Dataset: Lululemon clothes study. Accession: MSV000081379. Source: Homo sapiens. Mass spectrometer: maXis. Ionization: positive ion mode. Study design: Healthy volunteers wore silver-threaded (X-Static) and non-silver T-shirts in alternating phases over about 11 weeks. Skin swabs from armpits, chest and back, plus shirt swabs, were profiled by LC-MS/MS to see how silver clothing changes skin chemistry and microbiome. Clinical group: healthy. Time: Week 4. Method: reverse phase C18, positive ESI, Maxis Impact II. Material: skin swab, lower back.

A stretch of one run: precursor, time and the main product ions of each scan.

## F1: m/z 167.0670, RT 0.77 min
mass       rel. int.
---------------------
167.0683   100
120.0812   34
101.9832   15
143.9957   14
120.9410   13
123.9711   13
113.9387   12
150.0539   9

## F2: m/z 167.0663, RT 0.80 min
mass       rel. int.
---------------------
167.0669   100
120.0823   54
93.0685    19
117.8639   17
162.0041   16
148.9700   14

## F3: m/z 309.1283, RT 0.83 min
mass       rel. int.
---------------------
309.1309   100
165.0532   15
182.0807   10
183.0596   10
245.0491   9
293.2089   9
294.0906   9
234.0858   9
123.0436   8
84.0972    8
182.0586   8
205.0956   8
130.0550   7
136.0772   7
171.0989   7
216.9936   7
279.0416   7
307.1486   7
292.9873   7
231.1790   6
167.0697   6
175.1208   6
246.9262   6
133.0357   5
174.0946   5
249.0934   5
210.9086   5
195.0514   5
152.8550   4
116.0613   3
143.0484   2

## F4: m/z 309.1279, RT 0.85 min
mass       rel. int.
---------------------
309.1301   100
136.0748   15
167.0681   14
176.0762   10
103.0336   9
154.0861   9
133.1116   8
132.0750   8
95.0482    8
180.0944   7
221.1231   7
249.0589   7
263.1601   7
130.0596   6
265.1085   6
174.1235   6
272.9970   6
101.0561   5
151.0923   5
175.0708   5
248.0856   5
81.0732    5
232.0398   5
268.0283   5
300.8524   5
148.0698   5
266.1504   5
274.1136   5
304.9630   5
165.0501   4
246.0634   4
183.1001   4
251.1154   3
242.2422   3
291.2481   3
182.0778   2

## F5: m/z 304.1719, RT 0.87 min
mass       rel. int.
---------------------
113.0608   100
175.0691   56
114.0634   47
225.0821   33
287.1637   31
302.1980   31
127.0341   29
144.0840   25
173.1259   25
193.0126   24
201.1222   24
207.0482   24
209.1280   24
242.1275   23
117.0632   22
183.1108   22
288.1534   22
97.0271    21
163.0401   21
145.1065   20
176.1058   20
247.0640   19
287.0524   19
287.3561   19
174.1445   19
218.0716   19
132.1025   18
193.0375   18
195.0264   18
195.0487   18
151.0409   17
217.0846   17
219.1404   17
182.9357   16
116.0677   15
192.8770   14

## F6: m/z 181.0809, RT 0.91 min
mass       rel. int.
---------------------
181.0824   100
177.9794   33
135.0831   27
143.9978   27
123.0657   25
127.0789   23
111.9680   22
129.1096   22
157.9765   22
139.9663   20
163.0324   19
115.0187   19
165.0294   19
159.9670   18
177.9572   18
117.0610   17
130.9650   17
146.9739   17
99.0779    16
99.0442    16
155.1061   14
163.0756   13
125.0575   8

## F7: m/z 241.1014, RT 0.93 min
mass       rel. int.
---------------------
223.0995   100
143.9452   82
179.1067   82
181.1219   82
101.0580   79
215.0733   73
151.0016   70
183.1268   64
200.0982   64
155.1135   39

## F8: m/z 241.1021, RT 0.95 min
mass       rel. int.
---------------------
241.1038   100
209.0615   19
225.1058   18
181.0790   16
224.9504   16
201.0429   15
152.0532   15
195.1402   15
190.9924   14
215.0265   14
112.0733   12
197.0449   12
170.9972   12
199.1471   9
225.1864   8
206.9476   7
231.9849   7

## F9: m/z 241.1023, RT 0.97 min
mass       rel. int.
---------------------
174.0498   100
199.0600   88
166.0287   83
86.1013    71
151.1068   68
204.0671   66
211.0242   66
167.0875   61
225.0789   49
156.0749   46
111.0448   41
237.0044   37
145.0848   34

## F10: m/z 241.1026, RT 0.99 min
mass       rel. int.
---------------------
241.1018   100
200.0646   27
191.0504   26
127.0790   24
126.0663   24
161.1007   19
175.0128   19
183.0731   19
129.0509   18
177.0897   18
155.0070   17
196.0178   15
205.1042   15
105.0690   15
225.0702   15
181.0872   10

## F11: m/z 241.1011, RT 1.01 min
mass       rel. int.
---------------------
109.0977   100
197.1515   80
81.0750    73
160.9794   73
76.0382    71
125.0978   68
141.0594   68
112.0862   63
158.9945   63
236.9956   54
201.0941   49
224.0109   49
224.1063   49
99.0482    46
137.0952   46
180.1105   41

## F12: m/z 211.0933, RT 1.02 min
mass       rel. int.
---------------------
149.0610   100
198.0557   73
105.0326   41
192.9927   40
169.1146   39
181.0712   35
119.0887   32
187.0910   29
188.9232   29
192.9435   27
162.9715   24
134.0069   16
189.8879   8

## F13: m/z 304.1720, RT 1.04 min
mass       rel. int.
---------------------
113.0611   100
289.1180   22
241.0382   22
123.0438   21
163.0810   21
102.0898   18
105.0283   18
230.0845   18
267.1913   17
151.0362   16
186.0792   16
287.1532   16
259.0427   16
174.9709   15
230.0633   15
287.1101   14
288.1469   14
113.0942   13
277.0595   13
260.0424   13
172.0643   12
252.9082   12
292.9297   12
184.0986   11
223.1029   11
277.0297   11
302.1875   11
165.0630   10
286.1526   10
95.0852    9
285.0991   9
217.0584   8
220.9012   4
293.1309   4

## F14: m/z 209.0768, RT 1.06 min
mass       rel. int.
---------------------
209.0773   100
160.0435   38
149.0529   31
188.0539   28
143.9957   21
180.9668   20
153.0941   18
105.0365   17

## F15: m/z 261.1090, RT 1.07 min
mass       rel. int.
---------------------
261.1085   100
114.0598   23
230.1751   22
86.0996    22
147.1118   22
84.9633    21
109.0645   21
217.0672   21
227.1246   20
207.1802   19
175.0220   19
207.1372   19
244.9901   19
99.0820    17
203.0475   17
84.9486    17
132.0797   17
172.9798   17
179.0751   17
233.2611   17
225.1466   15
140.0773   15
209.1196   15
250.0595   15
98.0578    14
209.1541   13
139.0116   11
170.0613   10
228.1642   8
203.0220   7

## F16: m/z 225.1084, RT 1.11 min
mass       rel. int.
---------------------
225.1071   100
167.1445   17
187.0720   17
109.1040   15
202.9822   14
177.9788   13
208.1846   13
209.1195   12
127.0746   11
207.0569   11
179.1124   10
206.0580   10
149.0942   9
219.0846   9
189.0108   8
115.0851   7
207.1400   7
104.0225   6

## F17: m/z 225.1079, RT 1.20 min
mass       rel. int.
---------------------
225.1081   100
208.0179   32
166.0083   31
207.0438   29
209.1194   25
161.1360   24
114.0151   23
122.0604   23
189.0436   22
168.0054   21
197.0647   21
109.1101   21
123.1122   21
138.0294   21
165.0679   21
178.0982   21
179.1042   21
171.0781   20
207.1714   20
207.7795   20
113.0602   18
202.9962   18
205.8664   18
167.1031   15
207.0654   13
159.0748   12

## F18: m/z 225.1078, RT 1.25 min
mass       rel. int.
---------------------
225.1099   100
143.1031   28
127.1104   26
208.1413   24
197.0367   23
179.0589   22
151.1094   21
137.0951   21
164.1152   21
213.0804   21
167.0851   18
174.0893   18
129.0554   16
206.0835   16
105.0322   16
147.1165   11

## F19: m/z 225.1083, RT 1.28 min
mass       rel. int.
---------------------
225.1106   100
125.0265   33
193.0984   28
130.9742   23
184.1012   23
127.0768   21
167.0852   21
133.1001   20
127.1239   19
151.1119   18
213.0456   16
179.1043   15
157.0843   14
206.0836   11

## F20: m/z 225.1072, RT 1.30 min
mass       rel. int.
---------------------
225.1106   100
184.9698   28
200.9871   25
99.0167    24
137.0068   22
207.0600   20
159.9735   20
182.0509   19
107.0462   17
113.9642   17
199.0718   17
203.0023   17
139.1338   11
150.0028   8

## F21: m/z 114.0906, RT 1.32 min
mass       rel. int.
---------------------
114.0914   100
87.1209    6

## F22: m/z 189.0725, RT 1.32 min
mass       rel. int.
---------------------
146.0597   100
170.0588   53
118.0642   19
115.0489   15
119.0650   15
132.0707   14
117.0677   13
144.0761   13
119.8769   12
147.0617   12
170.0277   12
160.0788   11
146.0968   11
111.0409   10
158.9294   10
171.0602   9
143.9886   8
152.9735   7
118.9194   7
147.9125   6
187.0994   6
169.1563   6

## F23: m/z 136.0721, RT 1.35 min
mass       rel. int.
---------------------
136.0735   100
89.0608    17

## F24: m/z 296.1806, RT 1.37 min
mass       rel. int.
---------------------
183.0993   100
184.1046   18
242.1241   12
137.0950   11
116.0719   11
151.0505   11
182.9894   11
217.0902   9
182.8843   9
183.0591   8
278.1140   8
86.0791    7
235.1318   7
187.0743   7
249.1843   7
115.0935   6
191.9431   5
215.0587   5
139.0442   4

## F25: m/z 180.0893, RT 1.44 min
mass       rel. int.
---------------------
171.0843   100
162.0796   83
143.1076   49
118.0454   46
163.0042   46
95.0499    45
142.0589   45
139.9661   31
84.9575    28
145.1062   28
157.9712   25
171.0543   15
121.0085   9

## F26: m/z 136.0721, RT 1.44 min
mass       rel. int.
---------------------
136.0728   100
108.9560   23

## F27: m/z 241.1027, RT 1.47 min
mass       rel. int.
---------------------
241.1032   100
218.0418   29
159.0972   27
195.1012   26
223.0538   24
199.0655   22
84.0477    21
83.0629    20
230.0385   19
184.0522   18
219.0190   18
111.0699   18
114.0914   17
176.9887   16
222.0564   16
183.1051   15
183.0701   15
234.9851   14
165.0907   12
223.0904   12
223.1647   12
120.0903   8
226.0628   8
183.1806   5

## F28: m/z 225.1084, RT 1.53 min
mass       rel. int.
---------------------
225.1121   100
200.9725   25
184.1010   21
109.0581   20
125.0576   17
97.0624    17
162.0954   17
220.8653   17
183.1064   16
105.0261   15
168.0776   15
143.1102   12
209.1624   12
130.9604   12
207.1369   12
142.9578   11
157.0792   11
220.8061   4

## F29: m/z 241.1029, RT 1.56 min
mass       rel. int.
---------------------
241.1023   100
214.0118   30
232.0368   24
218.0481   21
165.0092   21
224.9388   21
219.0521   20
181.0793   19
231.0186   19
149.0942   17
225.1091   17
102.0897   16
183.0937   16
172.1791   15
181.1087   11
223.0730   10
109.0665   9

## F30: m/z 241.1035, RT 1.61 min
mass       rel. int.
---------------------
241.1046   100
183.1002   36
181.0827   33
165.0602   25
167.1083   22
181.0497   20
145.0993   20
116.9964   18
80.9477    17
225.1030   17
106.0367   16
221.2740   13

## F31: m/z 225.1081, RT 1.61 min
mass       rel. int.
---------------------
183.1054   100
161.9789   56
223.0966   46
141.0948   44
159.9677   42
167.0542   40
187.0690   39
195.0486   37
191.1467   33
208.9207   32
135.0786   25

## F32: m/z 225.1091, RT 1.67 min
mass       rel. int.
---------------------
225.1109   100
136.0735   28
213.9450   27
105.0311   26
191.1002   26
207.0599   26
172.9039   23
151.0362   22
209.1916   22
121.0615   21
183.0140   21
199.1476   19
159.9679   18
179.1018   18
181.0808   17
208.1388   17
160.9745   13
202.9795   12
197.0258   9

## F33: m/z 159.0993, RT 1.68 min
mass       rel. int.
---------------------
141.0940   100
88.9276    25
97.0645    20
96.0918    17
98.9829    15
124.9999   15
141.0572   15
95.0858    14
90.9503    13
97.9715    13
113.0940   12
141.9595   12
157.0246   10
159.1004   10
123.0858   9

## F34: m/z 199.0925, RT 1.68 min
mass       rel. int.
---------------------
199.0951   100
155.0816   39
146.0486   32
181.0553   28
127.0746   26
93.0514    25
139.9666   25
147.0804   25
180.0759   25
181.0929   24
188.9726   24
171.0367   22
181.0231   22
159.9704   21
131.0199   20
165.0886   19
176.9707   19
197.0454   19
191.0589   17
156.1001   15

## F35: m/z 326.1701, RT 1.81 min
mass       rel. int.
---------------------
326.1710   100
102.0537   37
256.9751   36
120.0806   30
167.1086   30
308.1678   30
297.1510   29
109.0999   27
148.0603   27
194.0878   27
318.1550   27
96.0665    26
306.1226   25
247.1458   25
181.0848   24
203.0817   24
238.1131   24
287.0832   24
293.0662   24
129.1031   23
171.1487   23
282.1967   23
324.1175   23
123.1212   22
156.0802   22
209.0909   22
213.0779   22
213.1215   22
282.1726   22
209.1545   21
248.1863   21
142.0642   20
169.0579   20
289.2028   20
181.1277   19
211.0971   19

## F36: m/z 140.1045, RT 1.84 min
mass       rel. int.
---------------------
102.9708   100
140.1053   79
98.0596    62
120.9804   59
123.0816   57
84.9723    55
123.0435   50
97.0653    43
121.0415   40
113.1024   34
134.0158   26

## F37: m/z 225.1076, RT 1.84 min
mass       rel. int.
---------------------
225.1080   100
158.0364   16
92.9417    15
209.1540   14
95.0888    13
207.0937   11
159.9754   11
207.0479   11
97.0642    10
161.0979   10
181.1325   10
185.7773   10
191.0612   9
208.0980   9
223.0964   9
84.0788    8
137.0972   7
215.0732   7
209.0759   7
80.0578    2

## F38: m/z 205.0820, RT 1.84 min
mass       rel. int.
---------------------
146.9666   100
147.0443   92
178.0554   86
95.0908    83
105.0321   83
123.0788   69
177.0338   69
169.0833   61
188.0715   58
152.9557   36

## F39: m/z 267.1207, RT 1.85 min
mass       rel. int.
---------------------
267.1229   100
257.0701   25
151.9648   24
223.0547   22
177.0471   21
195.0623   21
217.9389   21
191.0226   20
219.0576   20
234.1220   18
265.1470   18
233.1084   17
136.0732   16
165.0575   15
250.0054   14
265.0497   14
255.0434   12
188.0725   10

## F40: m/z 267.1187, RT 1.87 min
mass       rel. int.
---------------------
267.1217   100
227.0207   37
177.0895   35
256.0941   35
183.0513   33
233.0720   31
205.1296   30
181.0442   28
215.1813   28
224.1298   28
209.0817   25
221.0221   25
175.1101   22
113.0601   19
265.1374   18
250.1157   17
202.0721   16
